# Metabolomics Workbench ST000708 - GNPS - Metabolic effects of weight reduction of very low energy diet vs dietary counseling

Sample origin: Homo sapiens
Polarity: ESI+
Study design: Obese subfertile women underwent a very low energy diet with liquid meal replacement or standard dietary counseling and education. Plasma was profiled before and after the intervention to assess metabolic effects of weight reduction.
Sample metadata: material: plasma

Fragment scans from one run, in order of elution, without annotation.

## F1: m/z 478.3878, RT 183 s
| m/z | rel. int. |
|---|---|
| 88.113 | 100 |
| 221.081 | 4 |
| 371.108 | 5 |
| 395.219 | 6 |
| 418.226 | 3 |
| 420.197 | 7 |
| 420.219 | 6 |
| 443.368 | 5 |
| 460.399 | 7 |
| 478.395 | 95 |

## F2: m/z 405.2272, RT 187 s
| m/z | rel. int. |
|---|---|
| 81.071 | 3 |
| 195.148 | 3 |
| 271.265 | 3 |
| 280.168 | 3 |
| 323.224 | 47 |
| 327.288 | 15 |
| 345.296 | 4 |
| 345.321 | 3 |
| 364.245 | 9 |
| 405.225 | 100 |

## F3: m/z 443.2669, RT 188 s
| m/z | rel. int. |
|---|---|
| 309.208 | 29 |
| 323.225 | 100 |
| 341.233 | 2 |
| 383.249 | 21 |
| 443.267 | 30 |

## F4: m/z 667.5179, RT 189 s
| m/z | rel. int. |
|---|---|
| 309.209 | 23 |
| 323.224 | 10 |
| 327.214 | 1 |
| 383.242 | 3 |
| 607.495 | 9 |
| 649.503 | 1 |
| 665.397 | 1 |
| 667.516 | 100 |

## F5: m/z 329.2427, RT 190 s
| m/z | rel. int. |
|---|---|
| 95.079 | 2 |
| 98.985 | 36 |
| 174.993 | 18 |
| 176.989 | 13 |
| 250.999 | 10 |
| 252.995 | 16 |
| 270.142 | 2 |
| 311.215 | 2 |
| 312.285 | 1 |
| 329.244 | 100 |

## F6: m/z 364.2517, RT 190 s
| m/z | rel. int. |
|---|---|
| 81.069 | 5 |
| 124.121 | 6 |
| 253.247 | 6 |
| 254.258 | 10 |
| 255.261 | 10 |
| 323.226 | 43 |
| 327.288 | 5 |
| 328.307 | 8 |
| 329.294 | 100 |
| 347.307 | 51 |

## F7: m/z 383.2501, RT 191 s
| m/z | rel. int. |
|---|---|
| 323.225 | 100 |
| 341.230 | 4 |
| 383.251 | 24 |

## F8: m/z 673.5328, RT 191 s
| m/z | rel. int. |
|---|---|
| 329.241 | 100 |
| 367.279 | 13 |
| 367.309 | 3 |
| 599.477 | 5 |
| 613.429 | 5 |
| 613.501 | 27 |
| 673.528 | 70 |

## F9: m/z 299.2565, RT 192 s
| m/z | rel. int. |
|---|---|
| 57.073 | 9 |
| 96.950 | 19 |
| 130.938 | 72 |
| 153.013 | 8 |
| 187.001 | 100 |
| 239.138 | 5 |
| 243.064 | 44 |
| 263.238 | 10 |
| 281.248 | 24 |
| 299.258 | 16 |

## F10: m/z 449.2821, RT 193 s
| m/z | rel. int. |
|---|---|
| 59.062 | 11 |
| 104.993 | 7 |
| 315.219 | 11 |
| 366.173 | 7 |
| 366.207 | 5 |
| 367.280 | 100 |
| 367.309 | 11 |
| 389.259 | 51 |
| 431.344 | 9 |
| 431.367 | 4 |

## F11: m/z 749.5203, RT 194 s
| m/z | rel. int. |
|---|---|
| 213.001 | 4 |
| 391.227 | 6 |
| 405.225 | 8 |
| 405.391 | 6 |
| 465.250 | 30 |
| 615.470 | 18 |
| 629.491 | 6 |
| 689.500 | 100 |
| 732.376 | 5 |
| 749.517 | 97 |

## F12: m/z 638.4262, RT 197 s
| m/z | rel. int. |
|---|---|
| 59.062 | 14 |
| 354.197 | 8 |
| 575.382 | 3 |
| 578.174 | 5 |
| 578.196 | 5 |
| 582.248 | 9 |
| 582.282 | 7 |
| 596.223 | 6 |
| 602.396 | 2 |
| 638.424 | 100 |

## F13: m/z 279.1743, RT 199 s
| m/z | rel. int. |
|---|---|
| 98.976 | 86 |
| 121.029 | 4 |
| 149.023 | 100 |
| 158.996 | 34 |
| 159.032 | 59 |
| 173.051 | 6 |
| 201.046 | 58 |
| 205.085 | 10 |
| 219.053 | 13 |
| 219.090 | 16 |

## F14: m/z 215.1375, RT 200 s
| m/z | rel. int. |
|---|---|
| 69.962 | 13 |
| 89.036 | 13 |
| 113.951 | 100 |
| 131.080 | 30 |
| 131.960 | 8 |
| 154.933 | 6 |
| 154.978 | 88 |
| 173.128 | 65 |
| 174.006 | 13 |
| 198.129 | 6 |

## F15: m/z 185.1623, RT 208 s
| m/z | rel. int. |
|---|---|
| 58.068 | 27 |
| 84.045 | 25 |
| 84.083 | 85 |
| 85.042 | 14 |
| 97.084 | 15 |
| 102.016 | 15 |
| 126.093 | 91 |
| 143.083 | 40 |
| 143.117 | 13 |
| 185.164 | 100 |

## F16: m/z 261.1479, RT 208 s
| m/z | rel. int. |
|---|---|
| 98.975 | 100 |
| 99.980 | 23 |
| 139.998 | 22 |
| 140.959 | 9 |
| 141.000 | 9 |
| 145.103 | 13 |
| 159.029 | 41 |
| 160.037 | 38 |
| 200.973 | 11 |
| 201.061 | 44 |

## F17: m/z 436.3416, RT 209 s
| m/z | rel. int. |
|---|---|
| 113.133 | 5 |
| 149.023 | 45 |
| 279.155 | 19 |
| 353.223 | 9 |
| 391.288 | 58 |
| 391.320 | 5 |
| 401.323 | 12 |
| 419.327 | 22 |
| 419.356 | 7 |
| 436.337 | 100 |

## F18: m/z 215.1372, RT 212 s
| m/z | rel. int. |
|---|---|
| 69.963 | 9 |
| 89.035 | 11 |
| 113.951 | 100 |
| 131.081 | 24 |
| 131.961 | 14 |
| 154.977 | 82 |
| 173.128 | 53 |
| 174.007 | 10 |
| 198.129 | 8 |
| 215.139 | 28 |

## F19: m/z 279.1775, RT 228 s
| m/z | rel. int. |
|---|---|
| 98.976 | 74 |
| 121.028 | 6 |
| 149.023 | 100 |
| 158.996 | 30 |
| 159.032 | 47 |
| 173.050 | 7 |
| 201.046 | 49 |
| 205.085 | 9 |
| 219.054 | 11 |
| 219.091 | 10 |

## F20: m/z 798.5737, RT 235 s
| m/z | rel. int. |
|---|---|
| 149.023 | 6 |
| 184.073 | 22 |
| 279.157 | 2 |
| 391.283 | 26 |
| 780.552 | 100 |
| 798.564 | 67 |

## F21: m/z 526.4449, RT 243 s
| m/z | rel. int. |
|---|---|
| 88.113 | 51 |
| 327.203 | 4 |
| 407.363 | 4 |
| 420.433 | 4 |
| 473.447 | 10 |
| 491.429 | 4 |
| 491.454 | 7 |
| 508.400 | 6 |
| 509.452 | 8 |
| 526.446 | 100 |

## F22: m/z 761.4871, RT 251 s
| m/z | rel. int. |
|---|---|
| 179.107 | 5 |
| 184.073 | 14 |
| 219.174 | 74 |
| 657.391 | 4 |
| 688.390 | 5 |
| 701.399 | 5 |
| 701.426 | 4 |
| 743.530 | 8 |
| 744.461 | 8 |
| 761.482 | 100 |

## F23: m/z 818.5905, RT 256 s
| m/z | rel. int. |
|---|---|
| 184.073 | 14 |
| 635.472 | 1 |
| 759.456 | 2 |
| 800.580 | 23 |
| 818.589 | 100 |

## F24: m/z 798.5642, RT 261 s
| m/z | rel. int. |
|---|---|
| 184.072 | 18 |
| 391.286 | 10 |
| 615.485 | 5 |
| 739.474 | 7 |
| 780.549 | 100 |
| 798.555 | 70 |

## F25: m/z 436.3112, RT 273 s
| m/z | rel. int. |
|---|---|
| 149.022 | 11 |
| 167.036 | 2 |
| 309.231 | 2 |
| 375.996 | 2 |
| 376.288 | 61 |
| 391.286 | 12 |
| 418.361 | 2 |
| 419.164 | 3 |
| 419.350 | 2 |
| 436.310 | 100 |

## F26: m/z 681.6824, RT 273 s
| m/z | rel. int. |
|---|---|
| 344.349 | 100 |
| 509.176 | 6 |
| 621.308 | 38 |
| 621.369 | 3 |

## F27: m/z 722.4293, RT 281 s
| m/z | rel. int. |
|---|---|
| 102.129 | 17 |
| 509.182 | 3 |
| 565.244 | 3 |
| 621.306 | 44 |
| 722.425 | 100 |

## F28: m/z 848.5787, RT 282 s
| m/z | rel. int. |
|---|---|
| 184.073 | 16 |
| 643.283 | 3 |
| 665.507 | 4 |
| 789.483 | 2 |
| 830.566 | 86 |
| 848.573 | 100 |

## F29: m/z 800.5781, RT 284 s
| m/z | rel. int. |
|---|---|
| 184.073 | 21 |
| 782.568 | 100 |
| 800.578 | 70 |

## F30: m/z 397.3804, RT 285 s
| m/z | rel. int. |
|---|---|
| 85.104 | 5 |
| 109.096 | 7 |
| 135.114 | 8 |
| 147.123 | 10 |
| 159.121 | 7 |
| 161.138 | 11 |
| 215.170 | 8 |
| 337.286 | 7 |
| 365.340 | 14 |
| 397.381 | 100 |

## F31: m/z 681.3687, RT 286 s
| m/z | rel. int. |
|---|---|
| 223.051 | 4 |
| 271.205 | 5 |
| 279.115 | 5 |
| 335.177 | 8 |
| 453.122 | 10 |
| 509.185 | 36 |
| 565.248 | 32 |
| 621.310 | 100 |
| 681.374 | 5 |

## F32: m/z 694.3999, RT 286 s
| m/z | rel. int. |
|---|---|
| 74.098 | 7 |
| 184.073 | 2 |
| 453.120 | 1 |
| 509.184 | 4 |
| 510.199 | 1 |
| 565.244 | 4 |
| 579.532 | 14 |
| 621.309 | 29 |
| 694.396 | 100 |

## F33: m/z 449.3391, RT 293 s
| m/z | rel. int. |
|---|---|
| 59.063 | 41 |
| 125.061 | 4 |
| 344.206 | 2 |
| 348.144 | 3 |
| 361.341 | 4 |
| 389.318 | 4 |
| 389.348 | 4 |
| 389.377 | 3 |
| 431.356 | 4 |
| 449.346 | 100 |

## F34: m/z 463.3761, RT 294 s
| m/z | rel. int. |
|---|---|
| 147.063 | 9 |
| 167.072 | 15 |
| 341.040 | 12 |
| 342.018 | 32 |
| 427.352 | 8 |
| 428.355 | 15 |
| 430.089 | 20 |
| 445.366 | 25 |
| 446.120 | 34 |
| 463.383 | 100 |

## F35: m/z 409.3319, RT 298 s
| m/z | rel. int. |
|---|---|
| 149.024 | 69 |
| 150.025 | 27 |
| 151.075 | 10 |
| 165.093 | 15 |
| 167.030 | 13 |
| 177.091 | 11 |
| 251.166 | 9 |
| 335.258 | 10 |
| 392.290 | 53 |
| 409.332 | 100 |

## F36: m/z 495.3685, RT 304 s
| m/z | rel. int. |
|---|---|
| 125.062 | 9 |
| 301.140 | 10 |
| 321.310 | 6 |
| 373.357 | 16 |
| 391.361 | 14 |
| 413.265 | 100 |
| 435.099 | 8 |
| 435.354 | 6 |
| 477.357 | 6 |
| 495.370 | 21 |

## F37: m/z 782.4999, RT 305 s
| m/z | rel. int. |
|---|---|
| 184.073 | 14 |
| 514.462 | 12 |
| 638.449 | 30 |
| 697.523 | 100 |
| 764.562 | 12 |

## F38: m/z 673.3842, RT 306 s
| m/z | rel. int. |
|---|---|
| 184.074 | 100 |
| 236.238 | 8 |

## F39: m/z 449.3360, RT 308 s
| m/z | rel. int. |
|---|---|
| 59.063 | 100 |
| 165.091 | 8 |
| 350.341 | 8 |
| 391.357 | 3 |

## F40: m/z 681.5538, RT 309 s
| m/z | rel. int. |
|---|---|
| 86.102 | 1 |
| 468.453 | 1 |
| 474.471 | 2 |
| 492.473 | 1 |
| 498.482 | 16 |
| 498.529 | 1 |
| 621.305 | 2 |
| 621.345 | 1 |
| 622.481 | 26 |
| 681.553 | 100 |

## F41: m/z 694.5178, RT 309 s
| m/z | rel. int. |
|---|---|
| 448.782 | 3 |
| 474.463 | 11 |
| 474.489 | 4 |
| 492.477 | 11 |
| 579.526 | 8 |
| 579.551 | 8 |
| 654.426 | 3 |
| 664.979 | 5 |
| 692.315 | 4 |
| 694.516 | 100 |

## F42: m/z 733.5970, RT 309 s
| m/z | rel. int. |
|---|---|
| 166.090 | 2 |
| 184.073 | 46 |
| 675.542 | 100 |

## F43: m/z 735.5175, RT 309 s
| m/z | rel. int. |
|---|---|
| 444.222 | 14 |
| 514.458 | 17 |
| 552.467 | 27 |
| 638.447 | 48 |
| 654.389 | 17 |
| 675.969 | 24 |
| 676.470 | 44 |
| 677.563 | 56 |
| 697.523 | 100 |
| 705.510 | 51 |

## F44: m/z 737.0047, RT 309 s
| m/z | rel. int. |
|---|---|
| 285.028 | 6 |
| 514.461 | 21 |
| 638.438 | 6 |
| 638.469 | 8 |
| 676.972 | 9 |
| 694.508 | 18 |
| 697.518 | 22 |
| 698.542 | 7 |
| 706.007 | 7 |
| 737.004 | 100 |

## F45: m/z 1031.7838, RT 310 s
| m/z | rel. int. |
|---|---|
| 697.515 | 33 |
| 1031.783 | 100 |

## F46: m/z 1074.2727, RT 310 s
| m/z | rel. int. |
|---|---|
| 514.465 | 14 |
| 515.474 | 14 |
| 697.515 | 100 |
| 697.570 | 21 |
| 698.516 | 37 |
| 698.539 | 14 |
| 724.521 | 38 |
| 1014.478 | 65 |
| 1053.316 | 15 |
| 1074.259 | 51 |

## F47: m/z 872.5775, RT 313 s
| m/z | rel. int. |
|---|---|
| 689.516 | 12 |
| 723.560 | 1 |
| 724.540 | 1 |
| 812.469 | 3 |
| 813.501 | 17 |
| 869.799 | 1 |
| 872.569 | 100 |

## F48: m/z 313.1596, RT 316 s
| m/z | rel. int. |
|---|---|
| 91.055 | 64 |
| 121.032 | 3 |
| 149.024 | 100 |
| 205.085 | 17 |
| 222.119 | 3 |
| 239.069 | 7 |
| 296.249 | 7 |

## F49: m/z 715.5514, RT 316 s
| m/z | rel. int. |
|---|---|
| 184.073 | 6 |
| 518.502 | 9 |
| 524.512 | 13 |
| 540.490 | 30 |
| 648.484 | 19 |
| 648.504 | 12 |
| 664.474 | 29 |
| 706.586 | 10 |
| 707.560 | 100 |
| 715.558 | 20 |

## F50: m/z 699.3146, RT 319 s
| m/z | rel. int. |
|---|---|
| 184.075 | 20 |
| 516.460 | 69 |
| 516.486 | 57 |
| 639.146 | 17 |
| 639.471 | 34 |
| 640.448 | 100 |
| 640.469 | 71 |
| 640.492 | 25 |
| 675.561 | 26 |

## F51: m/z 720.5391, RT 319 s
| m/z | rel. int. |
|---|---|
| 280.265 | 2 |
| 461.788 | 3 |
| 500.479 | 8 |
| 518.494 | 8 |
| 518.530 | 1 |
| 636.390 | 2 |
| 680.431 | 5 |
| 690.991 | 6 |
| 718.233 | 2 |
| 720.528 | 100 |

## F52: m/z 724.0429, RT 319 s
| m/z | rel. int. |
|---|---|
| 146.981 | 3 |
| 540.470 | 61 |
| 541.478 | 63 |
| 664.466 | 69 |
| 665.469 | 100 |
| 724.040 | 7 |

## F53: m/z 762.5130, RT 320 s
| m/z | rel. int. |
|---|---|
| 184.072 | 43 |
| 219.175 | 76 |
| 220.173 | 46 |
| 540.466 | 56 |
| 689.381 | 25 |
| 723.541 | 100 |
| 724.532 | 82 |
| 731.528 | 33 |
| 732.530 | 68 |
| 745.463 | 61 |

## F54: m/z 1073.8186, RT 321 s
| m/z | rel. int. |
|---|---|
| 540.462 | 3 |
| 540.482 | 6 |
| 664.462 | 13 |
| 664.486 | 5 |
| 722.531 | 2 |
| 723.538 | 100 |
| 723.596 | 7 |
| 724.529 | 8 |
| 724.562 | 5 |
| 1073.816 | 51 |

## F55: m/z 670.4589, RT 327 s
| m/z | rel. int. |
|---|---|
| 111.043 | 4 |
| 119.082 | 10 |
| 119.089 | 8 |
| 267.272 | 14 |
| 413.331 | 12 |
| 413.348 | 5 |
| 515.399 | 14 |
| 533.397 | 37 |
| 653.432 | 100 |
| 653.461 | 32 |

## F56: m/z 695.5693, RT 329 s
| m/z | rel. int. |
|---|---|
| 280.264 | 1 |
| 482.494 | 2 |
| 506.489 | 1 |
| 512.499 | 13 |
| 512.534 | 1 |
| 512.556 | 1 |
| 580.535 | 6 |
| 636.466 | 5 |
| 636.494 | 21 |
| 695.564 | 100 |

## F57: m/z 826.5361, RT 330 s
| m/z | rel. int. |
|---|---|
| 184.073 | 21 |
| 643.472 | 10 |
| 711.547 | 2 |
| 766.479 | 3 |
| 767.462 | 9 |
| 808.585 | 100 |

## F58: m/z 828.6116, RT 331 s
| m/z | rel. int. |
|---|---|
| 184.073 | 18 |
| 810.599 | 94 |
| 828.607 | 100 |

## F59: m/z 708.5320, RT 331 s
| m/z | rel. int. |
|---|---|
| 86.098 | 1 |
| 184.074 | 1 |
| 280.263 | 3 |
| 488.481 | 13 |
| 488.528 | 2 |
| 506.484 | 7 |
| 649.497 | 4 |
| 678.997 | 7 |
| 679.022 | 3 |
| 708.534 | 100 |

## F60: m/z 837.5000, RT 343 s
| m/z | rel. int. |
|---|---|
| 184.075 | 9 |
| 596.479 | 12 |
| 693.423 | 6 |
| 752.514 | 15 |
| 752.544 | 12 |
| 777.505 | 27 |
| 779.534 | 7 |
| 779.563 | 15 |
| 819.610 | 31 |
| 837.500 | 100 |

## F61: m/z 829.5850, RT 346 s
| m/z | rel. int. |
|---|---|
| 184.073 | 59 |
| 185.074 | 16 |
| 646.486 | 69 |
| 756.555 | 24 |
| 770.487 | 100 |
| 804.547 | 7 |
| 811.051 | 10 |
| 811.556 | 12 |
| 811.609 | 94 |
| 826.976 | 7 |

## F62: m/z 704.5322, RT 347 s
| m/z | rel. int. |
|---|---|
| 125.000 | 5 |
| 184.073 | 100 |
| 185.076 | 32 |
| 686.569 | 9 |
| 702.328 | 5 |

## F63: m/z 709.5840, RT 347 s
| m/z | rel. int. |
|---|---|
| 184.072 | 3 |
| 186.082 | 2 |
| 496.507 | 3 |
| 502.508 | 1 |
| 508.485 | 1 |
| 520.511 | 1 |
| 526.524 | 12 |
| 650.511 | 27 |
| 709.584 | 100 |

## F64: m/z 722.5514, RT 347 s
| m/z | rel. int. |
|---|---|
| 184.072 | 5 |
| 280.268 | 1 |
| 462.799 | 2 |
| 502.498 | 7 |
| 520.507 | 7 |
| 520.552 | 1 |
| 682.451 | 2 |
| 692.999 | 4 |
| 693.026 | 4 |
| 722.546 | 100 |

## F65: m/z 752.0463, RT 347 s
| m/z | rel. int. |
|---|---|
| 184.071 | 43 |
| 666.488 | 46 |
| 725.553 | 100 |
| 725.583 | 57 |
| 726.561 | 10 |
| 752.041 | 87 |

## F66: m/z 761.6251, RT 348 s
| m/z | rel. int. |
|---|---|
| 184.073 | 26 |
| 703.574 | 100 |

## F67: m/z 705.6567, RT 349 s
| m/z | rel. int. |
|---|---|
| 125.000 | 4 |
| 184.073 | 100 |
| 185.076 | 44 |
| 186.078 | 20 |
| 687.569 | 7 |
| 703.325 | 4 |

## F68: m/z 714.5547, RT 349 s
| m/z | rel. int. |
|---|---|
| 184.071 | 37 |
| 520.508 | 6 |
| 542.485 | 27 |
| 573.495 | 46 |
| 666.459 | 5 |
| 666.482 | 35 |
| 667.461 | 6 |
| 667.498 | 5 |
| 703.574 | 100 |
| 714.555 | 80 |

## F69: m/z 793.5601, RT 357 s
| m/z | rel. int. |
|---|---|
| 184.074 | 13 |
| 185.076 | 2 |
| 604.536 | 3 |
| 621.496 | 3 |
| 706.544 | 6 |
| 734.460 | 2 |
| 745.470 | 4 |
| 782.569 | 24 |
| 783.572 | 3 |
| 793.554 | 100 |

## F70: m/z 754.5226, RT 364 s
| m/z | rel. int. |
|---|---|
| 146.981 | 12 |
| 184.074 | 10 |
| 549.489 | 23 |
| 571.467 | 73 |
| 695.458 | 100 |
| 737.565 | 4 |
| 752.123 | 7 |

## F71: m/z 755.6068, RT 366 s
| m/z | rel. int. |
|---|---|
| 146.983 | 3 |
| 184.073 | 42 |
| 549.489 | 1 |
| 550.490 | 4 |
| 571.464 | 2 |
| 572.473 | 14 |
| 695.458 | 2 |
| 696.459 | 26 |
| 737.589 | 2 |
| 755.600 | 100 |

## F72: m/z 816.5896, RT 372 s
| m/z | rel. int. |
|---|---|
| 184.073 | 18 |
| 758.567 | 100 |
| 816.591 | 76 |

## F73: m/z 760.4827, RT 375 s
| m/z | rel. int. |
|---|---|
| 86.097 | 2 |
| 125.000 | 7 |
| 184.073 | 100 |
| 185.076 | 55 |
| 186.077 | 30 |
| 758.150 | 14 |

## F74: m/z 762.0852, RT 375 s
| m/z | rel. int. |
|---|---|
| 125.000 | 4 |
| 184.073 | 100 |
| 185.077 | 45 |
| 186.079 | 32 |
| 187.081 | 5 |
| 759.564 | 4 |
| 760.573 | 3 |

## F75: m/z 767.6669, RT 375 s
| m/z | rel. int. |
|---|---|
| 184.073 | 100 |
| 185.078 | 15 |
| 580.539 | 8 |
| 581.537 | 12 |
| 582.549 | 19 |
| 624.510 | 11 |
| 625.509 | 11 |
| 626.518 | 46 |
| 758.568 | 91 |
| 759.580 | 83 |

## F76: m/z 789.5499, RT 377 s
| m/z | rel. int. |
|---|---|
| 184.073 | 26 |
| 478.335 | 6 |
| 502.324 | 7 |
| 526.324 | 3 |
| 686.443 | 3 |
| 757.540 | 4 |
| 757.568 | 6 |
| 772.551 | 21 |
| 782.560 | 9 |
| 789.546 | 100 |

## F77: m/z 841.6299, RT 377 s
| m/z | rel. int. |
|---|---|
| 184.073 | 12 |
| 758.569 | 100 |
| 783.574 | 8 |
| 841.637 | 11 |

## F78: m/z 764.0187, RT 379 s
| m/z | rel. int. |
|---|---|
| 184.074 | 2 |
| 579.529 | 100 |
| 623.502 | 24 |

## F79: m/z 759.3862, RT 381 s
| m/z | rel. int. |
|---|---|
| 86.098 | 3 |
| 125.000 | 8 |
| 184.073 | 100 |
| 185.076 | 42 |
| 496.339 | 2 |
| 497.341 | 3 |
| 757.152 | 16 |

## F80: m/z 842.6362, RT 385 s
| m/z | rel. int. |
|---|---|
| 184.073 | 14 |
| 759.574 | 11 |
| 784.584 | 100 |

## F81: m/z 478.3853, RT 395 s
| m/z | rel. int. |
|---|---|
| 88.113 | 100 |
| 127.160 | 3 |
| 223.077 | 3 |
| 241.152 | 4 |
| 355.073 | 3 |
| 371.074 | 3 |

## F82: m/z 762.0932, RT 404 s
| m/z | rel. int. |
|---|---|
| 125.000 | 4 |
| 184.073 | 100 |
| 185.076 | 22 |
| 186.077 | 4 |
| 759.161 | 2 |
| 760.164 | 2 |

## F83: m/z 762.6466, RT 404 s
| m/z | rel. int. |
|---|---|
| 125.000 | 5 |
| 184.073 | 100 |
| 185.076 | 51 |
| 186.078 | 25 |
| 760.155 | 13 |

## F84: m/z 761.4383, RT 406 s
| m/z | rel. int. |
|---|---|
| 86.098 | 2 |
| 125.000 | 7 |
| 184.073 | 100 |
| 185.075 | 41 |
| 496.337 | 2 |
| 497.343 | 2 |
| 759.162 | 15 |

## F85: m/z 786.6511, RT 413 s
| m/z | rel. int. |
|---|---|
| 86.098 | 5 |
| 124.999 | 12 |
| 184.072 | 100 |
| 184.858 | 8 |
| 184.964 | 6 |
| 185.065 | 6 |
| 185.168 | 7 |
| 524.369 | 8 |
| 603.533 | 4 |
| 784.091 | 25 |

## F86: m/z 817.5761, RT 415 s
| m/z | rel. int. |
|---|---|
| 184.073 | 14 |
| 506.364 | 5 |
| 526.329 | 3 |
| 675.438 | 3 |
| 758.527 | 4 |
| 785.611 | 4 |
| 800.562 | 6 |
| 800.590 | 6 |
| 810.598 | 11 |
| 817.580 | 100 |

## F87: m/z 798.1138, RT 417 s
| m/z | rel. int. |
|---|---|
| 184.073 | 54 |
| 185.075 | 5 |
| 502.330 | 7 |
| 625.517 | 13 |
| 626.527 | 5 |
| 749.513 | 20 |
| 750.515 | 16 |
| 786.599 | 100 |
| 787.602 | 99 |
| 788.603 | 8 |

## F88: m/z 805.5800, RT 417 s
| m/z | rel. int. |
|---|---|
| 184.073 | 2 |
| 502.327 | 11 |
| 503.329 | 1 |
| 506.359 | 10 |
| 603.534 | 4 |
| 663.437 | 4 |
| 718.570 | 1 |
| 746.527 | 2 |
| 788.558 | 1 |
| 805.573 | 100 |

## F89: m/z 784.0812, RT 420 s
| m/z | rel. int. |
|---|---|
| 124.999 | 2 |
| 184.073 | 100 |
| 185.076 | 3 |
| 760.593 | 3 |
| 782.081 | 4 |
| 782.564 | 2 |

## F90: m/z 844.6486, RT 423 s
| m/z | rel. int. |
|---|---|
| 184.074 | 11 |
| 786.600 | 100 |
| 844.643 | 34 |

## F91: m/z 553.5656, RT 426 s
| m/z | rel. int. |
|---|---|
| 252.268 | 5 |
| 253.271 | 6 |
| 264.268 | 47 |
| 265.272 | 51 |
| 282.278 | 7 |
| 283.283 | 8 |
| 505.517 | 4 |
| 517.516 | 14 |
| 535.527 | 100 |

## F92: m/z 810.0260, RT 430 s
| m/z | rel. int. |
|---|---|
| 184.072 | 100 |
| 626.512 | 24 |
| 626.579 | 5 |
| 726.519 | 6 |
| 750.521 | 25 |
| 784.562 | 4 |
| 785.582 | 10 |
| 785.675 | 27 |
| 807.637 | 26 |
| 808.012 | 4 |

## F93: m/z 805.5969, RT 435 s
| m/z | rel. int. |
|---|---|
| 184.072 | 25 |
| 579.538 | 17 |
| 580.537 | 15 |
| 580.564 | 17 |
| 581.546 | 64 |
| 585.578 | 11 |
| 622.485 | 9 |
| 643.607 | 16 |
| 664.570 | 29 |
| 747.604 | 100 |

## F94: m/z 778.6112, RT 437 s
| m/z | rel. int. |
|---|---|
| 361.273 | 31 |
| 387.289 | 76 |
| 389.306 | 16 |
| 390.276 | 5 |
| 392.292 | 33 |
| 418.310 | 26 |
| 510.297 | 4 |
| 579.537 | 15 |
| 637.554 | 100 |
| 776.126 | 3 |

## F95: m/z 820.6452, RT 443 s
| m/z | rel. int. |
|---|---|
| 184.073 | 79 |
| 637.551 | 8 |
| 761.544 | 33 |
| 762.596 | 100 |
| 807.635 | 11 |
| 818.061 | 3 |

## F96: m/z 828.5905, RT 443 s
| m/z | rel. int. |
|---|---|
| 184.072 | 31 |
| 385.275 | 17 |
| 444.319 | 4 |
| 645.578 | 7 |
| 687.563 | 14 |
| 768.624 | 8 |
| 769.484 | 24 |
| 770.604 | 20 |
| 823.700 | 7 |
| 828.578 | 100 |

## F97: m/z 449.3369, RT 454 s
| m/z | rel. int. |
|---|---|
| 59.062 | 63 |
| 162.949 | 17 |
| 222.023 | 12 |
| 262.255 | 4 |
| 301.210 | 6 |
| 410.303 | 11 |
| 419.306 | 100 |
| 449.340 | 64 |

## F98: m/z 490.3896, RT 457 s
| m/z | rel. int. |
|---|---|
| 55.054 | 5 |
| 100.115 | 44 |
| 490.385 | 100 |

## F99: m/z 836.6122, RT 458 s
| m/z | rel. int. |
|---|---|
| 184.073 | 10 |
| 631.573 | 5 |
| 652.602 | 7 |
| 653.600 | 70 |
| 776.582 | 3 |
| 776.608 | 3 |
| 777.527 | 14 |
| 777.594 | 100 |

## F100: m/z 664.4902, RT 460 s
| m/z | rel. int. |
|---|---|
| 383.140 | 3 |
| 384.142 | 3 |
| 439.204 | 9 |
| 440.205 | 15 |
| 495.264 | 25 |
| 496.269 | 65 |
| 551.329 | 15 |
| 552.329 | 73 |
| 607.385 | 9 |
| 608.391 | 100 |

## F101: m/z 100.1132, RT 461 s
| m/z | rel. int. |
|---|---|
| 53.043 | 9 |
| 55.058 | 93 |
| 58.071 | 30 |
| 83.088 | 82 |
| 83.104 | 12 |
| 100.114 | 100 |

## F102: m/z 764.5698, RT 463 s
| m/z | rel. int. |
|---|---|
| 102.129 | 9 |
| 184.072 | 63 |
| 185.075 | 19 |
| 186.076 | 9 |
| 579.534 | 100 |
| 579.569 | 12 |
| 607.409 | 7 |
| 663.451 | 11 |
| 762.162 | 7 |

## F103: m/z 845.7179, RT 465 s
| m/z | rel. int. |
|---|---|
| 184.072 | 19 |
| 787.665 | 100 |
| 845.709 | 25 |

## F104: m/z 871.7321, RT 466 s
| m/z | rel. int. |
|---|---|
| 184.072 | 14 |
| 812.550 | 3 |
| 813.683 | 100 |
| 871.723 | 12 |

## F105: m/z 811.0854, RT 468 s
| m/z | rel. int. |
|---|---|
| 184.072 | 19 |
| 264.268 | 7 |
| 626.584 | 9 |
| 627.586 | 68 |
| 630.624 | 9 |
| 750.578 | 12 |
| 751.580 | 100 |
| 752.587 | 15 |
| 792.651 | 7 |
| 792.673 | 6 |

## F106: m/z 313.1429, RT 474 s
| m/z | rel. int. |
|---|---|
| 57.072 | 4 |
| 65.040 | 3 |
| 91.055 | 88 |
| 91.100 | 4 |
| 121.027 | 4 |
| 149.022 | 100 |
| 150.123 | 3 |
| 205.086 | 26 |
| 313.142 | 44 |

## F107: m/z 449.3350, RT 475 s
| m/z | rel. int. |
|---|---|
| 59.064 | 81 |
| 102.940 | 9 |
| 151.033 | 3 |
| 419.321 | 4 |
| 449.339 | 100 |

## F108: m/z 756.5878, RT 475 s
| m/z | rel. int. |
|---|---|
| 184.072 | 4 |
| 184.087 | 2 |
| 337.274 | 31 |
| 365.317 | 2 |
| 369.356 | 2 |
| 420.328 | 21 |
| 420.351 | 3 |
| 615.547 | 2 |
| 615.576 | 8 |
| 756.584 | 100 |

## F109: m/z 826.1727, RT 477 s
| m/z | rel. int. |
|---|---|
| 184.072 | 100 |
| 185.071 | 11 |
| 641.589 | 7 |
| 652.591 | 4 |
| 766.591 | 22 |
| 767.584 | 5 |
| 776.583 | 6 |
| 813.672 | 5 |
| 815.683 | 5 |
| 823.648 | 11 |

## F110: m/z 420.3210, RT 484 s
| m/z | rel. int. |
|---|---|
| 149.025 | 13 |
| 162.948 | 15 |
| 222.022 | 14 |
| 312.990 | 11 |
| 325.048 | 10 |
| 337.182 | 10 |
| 385.333 | 12 |
| 403.364 | 6 |
| 411.315 | 31 |
| 420.320 | 100 |

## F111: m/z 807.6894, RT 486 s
| m/z | rel. int. |
|---|---|
| 184.072 | 2 |
| 600.614 | 1 |
| 624.518 | 1 |
| 624.553 | 2 |
| 624.579 | 2 |
| 624.627 | 6 |
| 627.622 | 1 |
| 748.487 | 2 |
| 748.613 | 18 |
| 807.686 | 100 |

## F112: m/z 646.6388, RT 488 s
| m/z | rel. int. |
|---|---|
| 250.254 | 2 |
| 262.253 | 22 |
| 264.269 | 19 |
| 280.262 | 3 |
| 282.281 | 3 |
| 598.596 | 3 |
| 610.591 | 10 |
| 628.602 | 100 |

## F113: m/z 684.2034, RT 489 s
| m/z | rel. int. |
|---|---|
| 147.068 | 1 |
| 207.033 | 4 |
| 221.086 | 5 |
| 266.998 | 2 |
| 281.048 | 3 |
| 341.019 | 16 |
| 355.070 | 11 |
| 400.998 | 1 |
| 429.090 | 25 |
| 684.201 | 100 |

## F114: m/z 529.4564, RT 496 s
| m/z | rel. int. |
|---|---|
| 147.043 | 10 |
| 165.054 | 19 |
| 203.110 | 10 |
| 221.118 | 21 |
| 235.168 | 3 |
| 259.168 | 28 |
| 277.178 | 3 |
| 473.401 | 8 |
| 512.481 | 4 |
| 529.463 | 100 |

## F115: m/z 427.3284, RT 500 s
| m/z | rel. int. |
|---|---|
| 121.100 | 3 |
| 162.946 | 13 |
| 184.075 | 5 |
| 185.118 | 17 |
| 264.266 | 6 |
| 401.178 | 5 |
| 410.288 | 7 |
| 418.316 | 36 |
| 418.349 | 4 |
| 427.329 | 100 |

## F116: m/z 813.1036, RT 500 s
| m/z | rel. int. |
|---|---|
| 184.071 | 9 |
| 264.268 | 26 |
| 602.630 | 4 |
| 614.626 | 10 |
| 615.627 | 3 |
| 632.631 | 37 |
| 633.635 | 8 |
| 650.650 | 5 |
| 794.682 | 100 |
| 795.694 | 19 |

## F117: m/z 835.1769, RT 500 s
| m/z | rel. int. |
|---|---|
| 392.391 | 1 |
| 614.615 | 3 |
| 615.626 | 2 |
| 632.631 | 3 |
| 633.634 | 3 |
| 652.598 | 3 |
| 776.588 | 6 |
| 805.638 | 5 |
| 833.014 | 1 |
| 835.172 | 100 |

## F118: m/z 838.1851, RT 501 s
| m/z | rel. int. |
|---|---|
| 654.612 | 63 |
| 655.616 | 43 |
| 778.606 | 94 |
| 779.607 | 100 |
| 838.184 | 14 |
